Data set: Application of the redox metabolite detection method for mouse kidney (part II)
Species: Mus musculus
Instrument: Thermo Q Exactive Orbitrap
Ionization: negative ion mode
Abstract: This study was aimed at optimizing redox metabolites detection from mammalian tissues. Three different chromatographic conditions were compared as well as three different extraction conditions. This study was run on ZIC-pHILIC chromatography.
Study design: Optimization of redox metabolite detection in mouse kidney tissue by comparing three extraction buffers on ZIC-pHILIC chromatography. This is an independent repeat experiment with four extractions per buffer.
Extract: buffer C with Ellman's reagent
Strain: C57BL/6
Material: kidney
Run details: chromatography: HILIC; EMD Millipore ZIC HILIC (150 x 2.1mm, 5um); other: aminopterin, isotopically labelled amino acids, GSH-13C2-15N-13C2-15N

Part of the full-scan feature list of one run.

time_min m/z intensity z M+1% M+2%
2.60 171.012 1.9e5 - - -
2.60 871.595 1.7e5 - - -
2.60 185.003 1.7e5 - - -
2.60 96.970 1.4e5 - - -
2.60 350.009 1.2e5 - - -
2.60 250.064 1.2e5 - - -
2.60 197.082 1.1e5 - - -
2.60 225.113 1.1e5 - - -
2.60 278.133 9.5e4 - - -
2.62 605.971 1.9e5 1 33 26
2.62 182.987 8.5e5 - - -
2.62 178.984 4.6e5 - - -
2.62 172.958 3.3e5 - - -
2.62 183.995 2.9e5 - - -
2.62 73.029 2.9e5 - - -
2.62 252.043 2.4e5 - - -
2.62 747.521 1.3e5 - - -
2.62 394.174 1.3e5 - - -
2.62 138.942 1.1e5 - - -
2.65 277.129 6.2e5 - - -
2.65 149.000 5.2e5 - - -
2.65 96.977 2.8e5 - - -
2.65 413.942 1.6e5 1 35 34
2.67 131.071 1.0e6 - - -
2.67 138.020 9.7e5 - - -
2.67 290.991 4.0e5 - - -
2.67 337.991 1.8e5 - - -
2.67 165.056 1.6e5 - - -
2.67 103.999 1.6e5 - - -
2.67 254.013 1.2e5 - - -
2.67 107.050 1.1e5 - - -
2.70 202.018 2.2e5 - - -
2.70 99.009 1.5e5 - - -
2.70 220.065 1.3e5 - - -
2.70 101.024 1.2e5 - - -
2.70 267.160 1.0e5 - - -
2.72 238.045 7.0e5 - - -
2.72 173.118 5.6e5 - - -
2.72 178.984 5.3e5 - - -
2.72 120.009 4.2e5 - - -
2.72 154.088 1.2e5 - - -
2.72 847.596 1.2e5 - - -
2.72 130.017 1.0e5 - - -
2.75 131.071 9.9e5 1 10 -
2.75 91.022 9.3e5 - - -
2.75 337.980 2.2e5 1 6 -
2.75 121.998 1.6e5 - - -
2.75 239.165 1.0e5 - - -
2.75 185.155 1.0e5 - - -
2.77 261.937 1.1e6 1 8 -
2.77 115.040 2.6e5 - - -
2.77 137.941 1.5e5 - - -
2.77 150.002 1.3e5 - - -
2.77 433.115 1.2e5 - - -
2.77 171.066 1.0e5 - - -
2.77 94.006 9.8e4 - - -
2.80 239.049 1.2e5 - - -
2.80 332.208 1.2e5 - - -
2.80 220.019 1.1e5 - - -
2.80 141.092 9.8e4 - - -
2.82 144.111 1.8e5 - - -
2.82 155.000 1.3e5 - - -
2.82 227.140 1.2e5 - - -
2.82 431.113 1.2e5 - - -
2.82 138.942 1.1e5 - - -
2.82 213.186 1.0e5 - - -
2.82 222.975 9.8e4 - - -
2.85 310.003 1.1e6 - - -
2.85 224.978 9.6e5 - - -
2.85 397.948 4.8e5 1 24 -
2.85 199.982 2.9e5 - - -
2.85 161.072 2.8e5 - - -
2.85 145.051 1.9e5 - - -
2.85 160.950 1.9e5 - - -
2.85 235.121 1.6e5 - - -
2.85 722.516 1.6e5 - - -
2.85 400.118 1.5e5 - - -
2.85 200.174 1.3e5 - - -
2.85 384.963 1.3e5 - - -
2.85 75.009 1.2e5 - - -
2.85 293.151 1.2e5 - - -
2.85 109.029 1.2e5 - - -
2.85 442.932 1.1e5 - - -
2.85 311.999 9.7e4 - - -
2.85 255.160 9.6e4 - - -
2.87 101.061 4.1e5 - - -
2.87 181.991 3.7e5 - - -
2.87 83.014 2.9e5 - - -
2.87 172.958 2.9e5 - - -
2.87 121.983 2.8e5 - - -
2.87 533.992 2.7e5 - - -
2.87 449.970 2.7e5 - - -
2.87 126.012 2.6e5 - - -
2.87 276.667 2.6e5 - - -
2.87 143.071 1.8e5 - - -
2.87 255.366 1.5e5 - - -
2.87 249.100 1.2e5 - - -
2.87 326.188 1.0e5 - - -
2.87 127.985 9.5e4 - - -
2.89 246.992 1.0e6 1 12 -
2.89 133.995 3.2e5 - - -
2.89 186.077 2.8e5 - - -
2.89 392.102 1.6e5 - - -
2.89 144.030 1.4e5 - - -
2.89 869.579 1.1e5 - - -
2.89 285.977 1.0e5 - - -
2.89 207.139 1.0e5 - - -
2.89 266.013 1.0e5 - - -
2.92 248.096 8.2e5 - - -
2.92 136.994 5.6e5 - - -
2.92 216.993 1.8e5 - - -
2.92 224.986 1.6e5 - - -
2.92 254.059 1.5e5 - - -
2.92 172.106 1.5e5 - - -
2.92 162.023 1.4e5 - - -
2.92 448.980 1.2e5 - - -
2.92 215.129 1.1e5 - - -
2.92 127.077 9.7e4 - - -
2.92 222.970 9.5e4 - - -
2.92 312.172 9.5e4 - - -
2.94 156.067 1.1e6 - - -
2.94 178.984 5.9e5 - - -
2.94 179.989 5.3e5 - - -
2.94 366.970 4.6e5 - - -
2.94 134.061 3.9e5 - - -
2.94 96.978 3.1e5 - - -
2.94 151.001 2.3e5 - - -
2.94 150.002 1.8e5 - - -
2.94 311.006 1.6e5 - - -
2.94 165.997 1.6e5 - - -
2.94 234.697 1.6e5 - - -
2.94 86.000 1.5e5 - - -
2.94 122.007 1.2e5 - - -
2.94 98.025 9.8e4 - - -
2.97 122.968 2.1e5 - - -
2.97 169.087 1.1e5 - - -
2.97 239.997 9.5e4 - - -
2.99 244.028 2.5e5 - - -
2.99 132.930 2.3e5 - - -
2.99 430.092 2.1e5 1 29 -
2.99 144.976 2.1e5 - - -
2.99 245.093 1.9e5 - - -
2.99 148.984 1.7e5 - - -
2.99 396.948 1.0e5 - - -
3.02 194.011 9.3e5 - - -
3.02 190.054 5.1e5 - - -
3.02 264.161 2.1e5 - - -
3.02 239.140 1.4e5 - - -
3.02 307.960 1.3e5 - - -
3.02 158.127 1.3e5 - - -
3.02 135.030 1.1e5 - - -
3.02 376.198 1.1e5 - - -
3.02 273.171 1.1e5 - - -
3.04 290.979 1.2e6 - - -
3.04 417.120 5.0e5 1 29 -
3.04 179.992 4.8e5 - - -
3.04 105.936 4.4e5 - - -
3.04 149.994 4.0e5 - - -
3.04 96.977 3.3e5 - - -
3.04 114.936 3.2e5 - - -
3.04 96.999 2.6e5 - - -
3.04 154.087 2.0e5 - - -
3.04 116.934 1.8e5 - - -
3.04 254.013 1.5e5 - - -
3.04 196.867 1.4e5 - - -
3.04 235.109 1.4e5 - - -
3.04 273.091 1.3e5 - - -
3.04 255.160 1.3e5 - - -
3.04 194.869 1.3e5 - - -
3.04 235.121 1.3e5 - - -
3.04 223.798 1.2e5 - - -
3.04 255.366 1.2e5 - - -
3.04 377.589 1.1e5 - - -
3.04 284.956 9.4e4 - - -
3.06 468.954 3.6e5 - - -
3.06 401.049 1.7e5 - - -
3.07 188.093 9.9e5 1 9 -
3.07 201.113 6.0e5 - - -
3.07 195.004 4.9e5 - - -
3.07 130.931 4.7e5 - - -
3.07 217.018 2.1e5 - - -
3.07 121.999 1.7e5 - - -
3.07 543.129 1.5e5 - - -
3.07 188.035 1.4e5 - - -
3.07 286.919 1.0e5 - - -
3.07 190.481 1.0e5 - - -
3.07 127.076 9.4e4 - - -
3.09 135.945 4.2e5 - - -
3.09 123.902 3.1e5 - - -
3.09 84.009 3.1e5 - - -
3.09 311.915 2.0e5 - - -
3.09 135.002 2.0e5 - - -
3.09 162.993 1.6e5 - - -
3.09 78.011 1.5e5 - - -
3.09 262.974 1.4e5 - - -
3.09 212.002 1.4e5 - - -
3.09 141.019 1.4e5 - - -
3.09 322.939 1.2e5 - - -
3.09 102.056 1.1e5 - - -
3.09 313.913 1.1e5 - - -
3.09 145.051 1.1e5 - - -
3.09 242.013 1.0e5 - - -
3.12 178.985 5.0e5 - - -
3.12 148.988 3.2e5 - - -
3.12 378.989 2.9e5 1 18 -
3.12 107.934 2.1e5 - - -
3.12 291.983 1.6e5 - - -
3.12 243.135 1.4e5 - - -
3.12 501.666 1.4e5 - - -
3.12 161.046 1.2e5 - - -
3.14 154.963 1.3e6 - - -
3.14 185.112 2.5e5 - - -
3.14 252.043 1.5e5 - - -
3.14 96.970 1.4e5 - - -
3.14 180.999 1.4e5 - - -
3.14 171.067 1.2e5 - - -
3.14 526.167 1.2e5 - - -
3.14 411.124 1.2e5 - - -
3.14 466.076 1.2e5 - - -
3.14 203.129 1.0e5 - - -
3.14 265.119 9.5e4 - - -
3.16 127.015 1.9e5 - - -
3.16 133.087 1.8e5 - - -
3.16 241.083 1.7e5 - - -
3.16 222.971 9.7e4 - - -
3.19 178.984 5.4e5 - - -
3.19 465.073 3.9e5 - - -
3.19 189.113 3.7e5 - - -
3.19 111.009 3.3e5 - - -
3.19 209.003 3.1e5 - - -
3.19 418.209 1.6e5 - - -
3.19 74.025 1.4e5 - - -
3.19 125.900 1.3e5 - - -
3.19 765.573 1.2e5 - - -
3.19 267.233 1.2e5 - - -
3.19 423.145 1.1e5 - - -
3.19 484.140 1.1e5 - - -
3.19 111.020 1.1e5 - - -
3.19 234.081 1.0e5 - - -
3.19 225.981 9.8e4 - - -
3.19 277.984 9.5e4 - - -
3.21 228.205 1.4e5 - - -
3.21 275.988 7.2e5 - - -
3.21 396.999 7.0e5 - - -
3.21 203.050 5.1e5 - - -
3.21 179.000 5.0e5 - - -
3.21 180.996 3.1e5 - - -
3.21 220.018 1.2e5 - - -
3.21 321.974 1.2e5 - - -
3.21 462.901 9.6e4 - - -
3.24 148.024 3.1e5 - - -
3.24 327.073 2.6e5 - - -
3.24 392.986 1.9e5 - - -
3.24 308.099 1.3e5 - - -
3.24 628.185 1.2e5 - - -
3.24 187.098 1.2e5 - - -
3.24 524.278 1.0e5 - - -
3.24 347.135 9.7e4 - - -
3.26 150.986 1.2e6 - - -
3.26 167.989 1.1e6 - - -
3.26 176.039 9.8e5 - - -
3.26 276.980 4.7e5 - - -
3.26 128.035 4.6e5 - - -
3.26 204.976 3.8e5 - - -
3.26 152.971 3.6e5 - - -
3.26 174.077 3.3e5 - - -
3.26 188.072 2.1e5 - - -
3.26 179.003 1.9e5 - - -
3.26 413.959 1.8e5 - - -
3.29 260.150 4.7e5 - - -
3.29 123.009 4.0e5 - - -
3.29 99.009 3.8e5 - - -
3.29 201.125 3.2e5 - - -
3.29 188.002 2.8e5 - - -
3.29 165.041 2.1e5 - - -
3.29 306.964 1.8e5 - - -
3.29 821.578 1.7e5 - - -
3.29 72.970 1.6e5 - - -
3.29 365.951 1.4e5 - - -
3.29 202.051 1.2e5 - - -
3.29 74.025 1.2e5 - - -
3.29 225.186 1.0e5 - - -
3.31 182.484 5.0e5 - - -
3.31 178.984 5.0e5 - - -
3.31 131.035 3.5e5 - - -
3.31 426.962 3.1e5 - - -
3.31 151.963 1.9e5 - - -
3.31 88.004 1.8e5 - - -
3.31 105.022 1.5e5 - - -
3.31 284.163 1.4e5 - - -
3.31 459.619 1.1e5 - - -
3.31 254.221 9.5e4 - - -
3.33 270.008 2.7e5 - - -
3.33 129.019 6.6e5 - - -
3.33 166.054 5.5e5 - - -
3.33 124.992 5.3e5 - - -
3.33 320.973 4.9e5 1 18 -
3.33 321.965 2.6e5 - - -
3.33 151.993 2.2e5 - - -
3.33 406.198 1.9e5 - - -
3.33 97.983 1.9e5 - - -
3.33 254.013 1.5e5 - - -
3.33 306.008 1.3e5 - - -
3.33 123.999 1.2e5 - - -
3.33 239.997 1.0e5 - - -
3.33 284.125 1.0e5 - - -
3.35 522.219 9.4e4 - - -
3.36 199.997 7.7e5 - - -
3.36 248.079 5.3e5 - - -
3.36 153.988 3.9e5 - - -
3.36 186.077 3.9e5 - - -
3.36 186.005 2.9e5 - - -
3.36 426.899 2.8e5 - - -
3.36 92.014 2.7e5 - - -
3.36 426.985 1.6e5 - - -
3.36 398.002 1.5e5 - - -
3.36 155.000 1.4e5 - - -
3.36 400.117 1.2e5 - - -
3.36 414.080 1.1e5 - - -
3.36 344.537 9.4e4 - - -
3.38 151.051 7.2e5 - - -
3.38 426.913 6.2e5 - - -
3.38 448.919 6.1e5 1 16 7
3.38 95.980 5.4e5 - - -
3.38 96.977 4.1e5 - - -
3.38 321.156 3.3e5 1 27 -
3.38 137.036 2.7e5 - - -
3.38 279.135 1.6e5 - - -
3.38 121.999 1.5e5 - - -
3.38 251.104 1.2e5 - - -
3.38 336.139 1.0e5 - - -
3.38 227.140 9.9e4 - - -
3.38 262.974 9.9e4 - - -
3.41 167.994 9.4e5 - - -
3.41 183.066 7.1e5 - - -
3.41 75.009 2.3e5 - - -
3.41 106.736 1.9e5 - - -
3.41 293.952 1.8e5 - - -
3.41 322.980 1.6e5 - - -
3.41 228.205 1.6e5 - - -
3.41 327.233 1.4e5 - - -
3.41 261.088 1.3e5 - - -
3.41 384.943 1.1e5 - - -
3.41 235.170 1.0e5 - - -
3.43 383.951 1.1e5 - - -
3.43 291.957 6.6e5 - - -
3.43 168.030 3.2e5 - - -
3.43 155.976 2.8e5 - - -
3.43 412.081 2.5e5 - - -
3.43 302.967 2.2e5 - - -
3.43 269.249 2.2e5 - - -
3.43 464.893 2.1e5 - - -
3.43 417.951 1.6e5 - - -
3.43 404.929 1.3e5 - - -
3.46 425.103 1.3e6 - - -
3.46 123.009 8.8e5 - - -
3.46 115.076 6.5e5 - - -
3.46 87.045 6.0e5 - - -
3.46 113.036 5.2e5 - - -
3.46 108.995 4.4e5 - - -
3.46 294.960 3.3e5 - - -
3.46 619.959 3.0e5 - - -
3.46 291.949 2.3e5 - - -
3.46 335.946 2.0e5 - - -
3.46 231.135 2.0e5 - - -
3.46 225.150 1.4e5 - - -
3.47 382.948 1.0e6 - - -
3.47 520.964 5.0e5 - - -
3.48 135.971 8.0e5 - - -
3.48 89.024 5.0e5 - - -
3.48 366.970 2.9e5 - - -
3.48 340.953 2.7e5 - - -
3.48 531.943 1.9e5 - - -
3.50 142.963 1.1e6 - - -
3.50 152.982 6.8e5 - - -
3.50 128.964 6.4e5 - - -
3.50 117.019 4.4e5 - - -
3.50 139.964 3.4e5 - - -
3.50 277.995 3.0e5 - - -
3.50 426.107 2.8e5 - - -
3.53 823.916 7.7e5 - - -
3.53 308.990 3.1e5 - - -
3.55 185.960 1.2e6 - - -
3.55 76.970 8.2e5 - - -
3.55 309.984 7.1e5 - - -
3.55 261.959 6.1e5 - - -
3.57 276.988 6.4e5 - - -
3.58 136.004 1.3e6 - - -
3.58 112.987 8.5e5 - - -
3.58 394.908 6.8e5 - - -
3.58 257.935 4.3e5 - - -
3.60 231.995 7.5e5 - - -
3.60 233.986 7.1e5 - - -
3.60 432.921 5.5e5 - - -
3.62 395.022 9.6e5 - - -
3.67 214.995 1.3e6 - - -
3.70 241.974 1.2e6 - - -
3.70 618.957 9.0e5 - - -
3.70 395.030 8.8e5 - - -
3.70 395.172 7.8e5 - - -
